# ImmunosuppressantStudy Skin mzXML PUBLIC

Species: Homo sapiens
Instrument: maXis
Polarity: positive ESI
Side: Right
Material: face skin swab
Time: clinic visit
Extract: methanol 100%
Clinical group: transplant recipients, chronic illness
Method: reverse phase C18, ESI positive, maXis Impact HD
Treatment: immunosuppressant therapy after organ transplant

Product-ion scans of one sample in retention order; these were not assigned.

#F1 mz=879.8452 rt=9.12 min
mz Intensity
89.061 10
119.053 21
120.053 6
133.087 32
145.068 6
147.049 28
148.048 5
149.046 8
159.101 8
163.081 16
165.060 6
166.090 9
167.056 11
168.055 9
177.114 14
188.103 10
189.096 10
207.105 25
208.107 6
221.141 7
223.064 6
225.047 7
239.097 14
251.130 18
295.158 6
299.066 7
877.584 7
878.344 79
879.844 100

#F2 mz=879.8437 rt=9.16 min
mz Intensity
89.062 12
115.075 4
119.053 25
133.088 33
134.092 5
147.048 15
163.080 21
167.056 8
177.113 22
189.096 9
195.051 5
207.105 20
221.135 6
223.064 5
225.043 7
239.094 7
240.096 4
251.133 6
283.177 9
299.062 8
355.069 5
877.629 7
878.341 79
879.842 100

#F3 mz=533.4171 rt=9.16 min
mz Intensity
105.066 6
107.082 6
109.100 6
123.062 5
147.112 6
159.117 5
163.146 6
167.041 5
193.085 4
193.119 5
197.080 6
205.156 4
209.080 6
248.997 5
249.150 9
255.127 5
279.118 5
282.279 11
371.168 6
461.181 4
531.388 4
533.416 100

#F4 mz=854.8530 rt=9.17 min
mz Intensity
89.061 50
90.064 12
119.053 100
120.054 14
133.087 64
145.069 36
147.049 46
153.088 12
159.101 12
163.080 33
167.055 31
177.115 30
178.122 13
189.100 16
207.104 58
210.116 17
239.097 26
251.131 37
283.183 12
285.012 13
299.063 19
309.193 14
357.066 14
852.614 16
852.701 12

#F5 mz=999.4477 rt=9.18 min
mz Intensity
77.007 7
87.047 9
89.061 31
115.077 14
119.053 81
120.052 13
133.087 100
134.090 13
145.068 27
147.048 70
148.047 15
159.103 28
163.079 78
164.080 8
165.060 16
167.057 20
177.113 29
189.094 28
191.075 19
207.105 67
208.109 10
221.083 8
225.044 14
233.121 18
239.098 22
249.148 10
251.131 52
252.131 11
281.053 7
295.156 13
299.064 16
300.060 7
355.069 14
356.075 9
381.228 8
469.285 11

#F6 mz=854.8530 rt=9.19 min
mz Intensity
75.028 13
89.061 23
115.079 17
119.054 100
120.055 29
133.087 84
134.089 16
147.048 46
149.047 23
159.101 21
163.078 52
164.081 14
167.056 33
177.113 41
188.097 15
189.091 15
191.076 14
207.104 84
208.111 30
225.043 20
239.093 34
251.133 56
299.067 22
339.178 14
851.316 14
852.700 14
853.042 18

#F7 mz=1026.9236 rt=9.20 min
mz Intensity
89.060 22
103.024 7
119.054 27
120.055 7
121.032 6
133.087 69
145.068 10
147.049 38
149.047 9
159.104 13
163.079 32
165.073 7
167.059 8
177.114 19
189.095 13
191.074 9
207.106 33
208.108 11
221.086 7
225.044 9
239.095 15
251.132 26
281.123 6
295.159 8
299.063 8
355.073 6
359.021 6
425.259 11
1023.448 6
1023.952 8
1024.440 14
1024.946 8
1025.416 54
1026.917 100

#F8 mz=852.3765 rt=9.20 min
mz Intensity
89.061 46
119.054 71
133.087 100
134.087 20
144.077 15
145.071 19
147.048 65
163.080 75
165.058 12
166.090 12
167.057 19
177.114 42
189.096 24
207.105 71
208.109 16
221.139 40
225.044 14
226.046 11
233.124 16
239.096 24
251.132 24
252.132 12
281.052 13
283.180 24
295.155 19
299.062 22
300.063 12
355.068 15
356.077 13
359.023 13
613.343 12
849.305 14
849.569 15
849.808 34
850.314 19
850.812 17

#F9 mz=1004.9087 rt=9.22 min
mz Intensity
89.061 27
115.077 8
119.054 38
121.050 7
133.088 50
145.069 8
147.048 31
148.049 8
149.047 7
159.103 16
163.079 24
164.081 12
165.060 10
167.057 13
177.114 22
187.117 8
189.099 15
191.073 7
207.106 40
208.107 9
221.140 11
225.043 11
239.093 20
240.099 7
251.130 24
252.132 8
295.155 9
359.028 10
469.286 6
1001.665 6
1001.751 7
1001.928 9
1002.429 12
1002.925 13
1003.407 54
1004.903 100

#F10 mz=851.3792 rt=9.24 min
mz Intensity
89.061 28
115.076 10
119.053 82
120.055 10
133.087 100
134.091 9
145.071 13
147.049 80
159.104 12
163.080 71
167.056 20
177.112 56
189.095 27
191.076 10
207.105 53
208.106 17
221.139 18
223.061 9
225.046 9
239.095 25
239.151 10
240.098 10
251.131 53
255.230 9
281.052 11
283.179 29
299.066 16
355.070 16
356.076 12
359.028 14
381.226 9
430.089 9
848.588 10
849.313 11
849.603 11
849.814 17

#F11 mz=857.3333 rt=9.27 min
mz Intensity
89.061 6
115.077 6
119.054 15
133.088 19
145.067 5
147.049 26
149.051 6
163.079 21
167.057 8
168.055 5
177.113 8
189.096 7
207.107 13
223.064 5
225.045 6
239.093 9
251.133 7
356.076 4
838.690 4
853.376 5
853.609 4
855.626 5
857.332 100

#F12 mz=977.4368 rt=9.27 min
mz Intensity
77.006 12
87.047 13
89.061 54
119.054 58
120.054 17
121.034 10
133.087 92
145.071 16
147.049 100
148.049 18
159.103 16
163.080 70
164.082 13
165.058 16
167.057 27
177.112 51
189.094 30
191.074 16
195.051 9
207.106 88
208.107 23
221.138 12
225.044 22
231.144 9
233.119 21
239.094 21
251.132 65
295.158 18
299.060 27
339.180 12
355.072 14
425.258 17
471.263 10
513.308 13
973.685 10
975.693 11

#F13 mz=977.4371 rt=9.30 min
mz Intensity
89.061 34
115.077 8
117.039 7
119.054 67
133.087 68
145.071 11
147.047 78
148.053 9
149.049 8
163.079 61
165.059 13
167.056 16
177.112 30
189.094 22
190.097 8
191.074 11
207.106 100
208.107 19
221.137 9
225.045 16
233.125 8
239.094 23
240.096 8
251.130 38
252.132 8
277.146 8
295.157 9
299.061 17
355.068 14
359.031 11
425.253 8
427.234 8
469.283 11
471.260 8
513.307 12
975.700 13

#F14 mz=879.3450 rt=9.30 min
mz Intensity
89.061 15
115.077 14
119.054 23
131.072 10
133.087 37
145.068 14
147.048 27
163.079 27
165.059 9
166.091 9
167.055 22
177.112 24
178.116 8
189.095 7
199.095 7
207.104 30
221.089 7
221.141 9
225.047 7
239.095 16
240.098 7
251.132 10
252.130 8
283.174 12
299.059 14
355.079 8
359.029 7
879.343 100

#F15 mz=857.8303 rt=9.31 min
mz Intensity
89.061 14
95.018 5
103.021 9
119.054 19
133.089 24
145.067 8
147.048 18
148.048 5
149.047 7
163.079 16
165.059 5
167.056 10
179.146 5
207.105 16
221.137 5
225.045 12
239.096 9
239.147 6
241.096 7
251.129 13
300.064 6
311.151 5
487.298 5
853.710 7
855.612 6
857.829 100

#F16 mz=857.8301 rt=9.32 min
mz Intensity
89.062 13
119.053 17
133.088 21
147.049 16
163.078 21
164.081 7
165.059 8
167.056 13
178.113 5
189.096 5
207.105 12
208.108 5
225.041 5
237.097 5
239.095 7
251.131 14
854.628 5
855.615 8
855.660 6
856.329 99
857.828 100

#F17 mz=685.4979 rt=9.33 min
mz Intensity
112.066 7
124.087 7
139.110 8
140.077 9
161.112 7
167.107 7
205.112 8
209.080 9
239.096 14
249.110 14
255.230 10
259.131 7
267.152 9
270.270 9
307.192 8
309.277 8
329.160 8
341.208 11
345.195 9
347.215 16
359.030 11
399.214 22
401.230 100
401.299 7
402.231 27
403.240 11
427.270 10
429.257 8
431.273 29
438.271 7
545.419 7
563.396 7
661.468 8
682.571 8
683.487 11
685.500 49

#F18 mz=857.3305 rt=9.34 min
mz Intensity
89.061 7
119.053 18
133.088 30
145.068 7
147.049 12
148.048 5
149.045 5
163.079 20
167.057 13
177.111 8
178.118 5
189.093 6
191.074 4
207.106 12
225.045 6
239.096 7
241.092 4
249.153 6
251.134 9
299.057 5
355.068 5
853.597 4
853.709 5
854.037 6
855.609 5
857.330 100

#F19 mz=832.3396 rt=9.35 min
mz Intensity
89.062 77
103.021 15
119.053 82
133.087 57
134.093 21
145.068 35
147.047 97
149.046 24
159.102 18
161.100 16
163.079 64
165.056 18
166.090 19
167.056 24
177.112 100
189.095 34
191.076 18
199.095 21
207.104 61
221.082 15
221.137 23
225.044 22
239.095 34
251.132 45
283.177 21
299.063 34
303.022 18
353.208 17
355.213 15
359.030 16
829.318 19
829.580 22
829.622 33
830.583 51

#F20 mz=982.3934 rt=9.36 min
mz Intensity
89.062 18
119.053 41
120.054 6
131.072 7
133.087 52
145.068 19
147.049 32
148.050 10
159.104 11
163.079 39
167.058 15
177.111 14
189.094 22
191.074 8
205.128 10
207.105 27
208.105 7
209.097 6
221.140 7
225.044 7
239.094 20
251.132 29
252.135 7
301.061 6
469.285 7
979.693 7
979.913 14
980.423 8
982.390 100

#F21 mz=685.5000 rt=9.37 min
mz Intensity
105.070 4
111.081 3
112.089 3
123.082 4
143.103 3
147.080 3
161.133 3
167.105 3
207.104 3
219.100 4
227.130 3
245.150 3
289.097 3
291.154 4
309.129 3
309.176 3
343.223 3
347.223 3
358.668 3
375.220 4
399.208 3
400.213 3
401.165 3
401.230 100
402.233 20
403.242 7
411.367 4
427.282 3
429.257 4
431.275 6
547.482 3
617.473 5
631.401 3
683.496 6
683.643 4
685.500 47

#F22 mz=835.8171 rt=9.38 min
mz Intensity
89.062 20
102.073 10
119.052 23
133.087 54
144.078 12
147.047 23
148.052 10
149.044 10
163.077 18
166.089 13
167.056 12
177.112 30
189.094 10
190.120 8
199.097 9
207.106 14
221.138 17
225.044 14
227.201 8
239.099 11
240.096 8
265.166 13
283.176 23
299.064 11
301.058 8
309.193 11
355.069 17
419.226 10
832.590 9
833.596 15
834.316 74
835.817 100

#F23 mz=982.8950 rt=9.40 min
mz Intensity
89.061 19
115.075 8
119.054 36
133.088 34
134.090 6
145.068 6
147.049 20
149.046 11
159.103 14
163.080 14
167.055 12
175.099 6
177.113 12
189.097 16
195.051 7
207.106 36
208.108 6
221.084 6
221.139 6
233.120 11
239.095 14
251.056 7
251.132 17
252.137 6
255.231 6
295.159 7
299.063 9
429.088 6
979.417 8
979.923 7
980.906 6
981.393 69
982.894 100

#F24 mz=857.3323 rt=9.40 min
mz Intensity
75.027 7
89.060 14
119.052 12
120.056 5
133.087 21
145.070 7
147.049 19
163.079 13
167.057 11
177.112 14
178.116 6
189.116 6
207.105 27
225.038 6
233.120 5
239.094 10
249.156 8
251.133 8
853.710 8
854.048 5
854.376 5
854.663 7
855.362 5
855.628 11
857.331 100

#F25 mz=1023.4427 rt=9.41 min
mz Intensity
77.007 17
89.061 62
119.054 88
133.088 85
145.070 20
147.048 84
148.048 14
149.049 14
159.099 19
163.079 87
165.059 22
167.056 31
177.112 49
187.116 15
189.095 30
203.127 15
207.106 100
208.107 26
221.138 15
233.121 16
239.096 24
240.095 19
251.131 40
277.148 17
281.057 15
295.157 19
296.158 15
299.061 16
309.189 14
337.205 17
355.069 19
356.073 16
359.027 20
373.081 17
381.229 17
1023.431 17

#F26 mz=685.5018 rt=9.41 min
mz Intensity
93.074 7
121.099 6
131.086 7
153.093 8
181.086 8
184.082 7
195.103 11
203.144 7
221.116 8
283.259 8
317.168 7
323.222 7
339.237 7
343.224 8
347.218 11
359.221 10
360.209 7
361.191 6
373.201 6
375.228 8
394.316 7
399.214 10
401.230 100
402.235 36
411.361 17
429.261 7
431.277 21
432.281 7
433.286 7
437.226 6
559.426 8
629.476 8
651.626 6
682.550 8
683.493 25
685.502 71

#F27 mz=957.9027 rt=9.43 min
mz Intensity
87.045 29
89.060 35
115.075 16
119.053 67
133.087 81
145.070 30
147.048 66
148.052 14
149.045 11
159.103 32
163.080 62
164.082 14
165.060 11
167.057 39
177.114 45
189.096 26
191.079 11
207.106 100
208.105 14
209.108 14
221.083 11
221.135 22
233.119 16
233.175 11
239.095 27
251.132 54
252.135 16
261.170 12
300.067 13
355.067 26
383.211 12
417.251 12
955.680 14

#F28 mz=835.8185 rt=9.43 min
mz Intensity
89.062 22
90.065 9
115.076 9
119.054 32
133.088 65
144.078 14
145.068 10
147.049 18
148.049 9
163.079 17
166.091 10
167.058 12
177.114 64
188.106 19
189.095 16
207.105 22
210.115 8
221.140 25
223.068 8
225.045 16
239.095 19
239.160 8
251.130 13
283.175 33
299.061 14
613.348 9
833.603 11
834.318 91
835.819 100

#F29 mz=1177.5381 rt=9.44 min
mz Intensity
89.061 52
115.077 28
119.053 43
131.073 14
133.087 100
134.089 9
145.069 22
147.048 50
159.103 25
163.078 58
167.057 15
175.099 10
177.113 64
178.115 9
189.095 41
190.097 13
205.125 10
207.106 42
208.107 16
221.139 19
225.046 20
231.144 12
233.122 21
239.094 26
251.130 38
252.133 11
295.158 17
299.062 16
339.182 9
355.070 19
359.035 11
515.286 9
601.360 10
645.388 10
1175.550 14
1177.539 21

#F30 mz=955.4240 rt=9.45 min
mz Intensity
87.046 22
89.061 20
103.024 14
115.076 13
119.053 88
120.054 13
121.032 14
133.088 91
145.067 28
147.048 83
149.047 12
159.105 18
163.079 69
165.059 21
167.056 24
176.134 11
177.112 48
178.126 11
187.114 11
189.093 33
191.075 12
191.100 10
203.130 24
207.106 100
221.087 11
225.045 11
233.118 15
233.176 15
239.095 17
240.098 11
251.132 42
295.156 15
319.212 11
339.189 12
355.068 26
359.029 11

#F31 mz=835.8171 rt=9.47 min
mz Intensity
89.061 27
119.054 29
133.087 48
134.091 9
144.079 18
147.049 26
163.079 21
166.091 10
167.057 18
175.099 17
177.113 58
178.116 9
189.097 16
199.094 9
207.105 23
210.115 17
221.088 10
221.138 18
223.065 10
225.042 11
239.098 20
239.152 27
251.133 17
283.177 34
299.064 12
359.029 14
429.089 10
569.334 9
833.604 16
835.819 100

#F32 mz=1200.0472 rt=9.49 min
mz Intensity
87.046 9
89.061 32
115.078 25
119.054 43
131.072 13
133.088 100
134.089 18
145.068 22
147.048 35
149.044 9
159.102 31
163.079 37
164.081 10
167.056 15
177.113 50
178.113 14
187.115 11
189.094 22
191.074 11
203.126 9
207.105 58
209.104 9
221.138 14
225.043 13
231.140 11
233.120 19
239.094 19
251.131 53
281.054 9
295.156 9
299.060 19
355.067 9
383.213 10
429.089 12
1198.077 12
1200.051 14

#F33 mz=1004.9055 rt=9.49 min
mz Intensity
89.061 19
115.076 9
117.034 7
119.054 30
131.071 8
133.086 27
134.089 7
147.048 16
148.049 7
149.045 18
163.080 13
164.082 7
165.078 13
166.086 12
167.057 16
177.114 10
189.094 11
206.134 10
207.106 38
209.105 7
221.083 13
239.095 12
249.152 10
251.130 27
252.139 12
293.176 10
295.100 8
300.062 10
313.162 7
1001.430 7
1001.689 7
1001.924 7
1002.417 11
1002.726 12
1003.403 82
1004.903 100

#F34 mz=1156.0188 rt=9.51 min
mz Intensity
89.061 32
115.077 19
119.053 39
131.072 10
133.087 100
134.092 10
145.069 14
147.048 43
148.049 12
159.102 30
163.079 49
164.080 15
175.100 10
177.113 55
187.115 12
189.095 33
207.105 81
208.107 11
221.082 14
221.138 11
225.044 10
233.121 13
239.095 13
251.131 54
283.173 11
295.159 18
299.059 11
355.071 15
359.027 9
427.238 10
429.087 12
601.362 11
1153.026 11
1153.546 13
1154.045 13
1156.017 34

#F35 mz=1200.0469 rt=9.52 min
mz Intensity
87.047 19
89.061 36
115.076 19
119.053 40
131.070 14
133.087 100
145.068 22
147.048 32
148.050 10
159.103 36
163.079 54
177.114 66
189.095 31
190.100 10
191.077 9
207.104 53
208.106 14
209.103 9
221.139 18
225.040 10
226.046 9
231.140 16
233.120 22
239.097 16
251.130 67
295.155 18
299.062 23
309.192 10
339.186 9
355.071 15
359.029 10
429.083 10
1197.067 13
1197.565 9
1198.059 19
1200.044 26

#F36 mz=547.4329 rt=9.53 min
mz Intensity
217.124 3
263.162 100
264.166 16
547.434 13

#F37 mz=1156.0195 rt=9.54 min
mz Intensity
89.061 26
115.077 23
119.054 46
133.087 100
134.090 8
145.068 13
147.048 34
159.103 18
163.080 35
165.056 8
167.055 16
175.097 9
177.113 52
189.094 29
205.127 9
207.106 68
208.105 13
219.124 8
221.138 20
225.043 10
233.120 22
239.095 15
240.098 7
249.153 8
251.130 28
252.132 10
277.144 12
283.178 9
295.160 12
299.062 11
339.184 9
355.071 9
513.308 10
1153.037 11
1154.042 10
1156.017 17

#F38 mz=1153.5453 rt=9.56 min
mz Intensity
87.046 12
89.061 44
115.078 24
119.054 42
131.072 8
133.087 100
134.091 9
145.069 18
147.049 50
159.103 23
163.080 49
167.057 11
177.113 36
187.116 15
188.103 8
189.095 21
190.099 9
191.075 11
203.128 8
207.106 69
208.107 7
221.141 13
225.044 14
233.122 22
239.096 12
240.094 7
251.133 48
252.134 9
295.160 11
299.063 20
355.071 25
383.207 7
427.236 11
557.338 9
601.357 9
1153.543 17

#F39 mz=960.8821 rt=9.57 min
mz Intensity
87.046 7
89.060 15
115.078 6
117.040 5
119.053 30
133.088 39
145.068 16
147.048 27
149.044 9
163.080 30
167.058 26
177.111 20
189.095 6
191.075 6
207.106 22
225.044 7
239.096 12
251.133 13
252.130 5
293.181 5
357.066 6
958.688 7
959.380 85
960.882 100

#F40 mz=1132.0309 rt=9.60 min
mz Intensity
87.046 8
89.061 36
115.077 23
119.054 57
133.088 100
134.091 10
144.079 7
145.071 17
147.048 51
149.047 7
159.102 19
163.080 65
165.058 7
167.058 17
175.099 11
177.112 47
178.117 7
187.115 11
189.094 32
191.076 10
205.127 10
207.105 78
208.107 15
221.139 9
225.043 11
233.122 22
239.095 21
251.131 50
252.135 9
283.180 8
295.160 14
299.064 16
355.071 18
429.093 9
559.318 7
1130.526 9
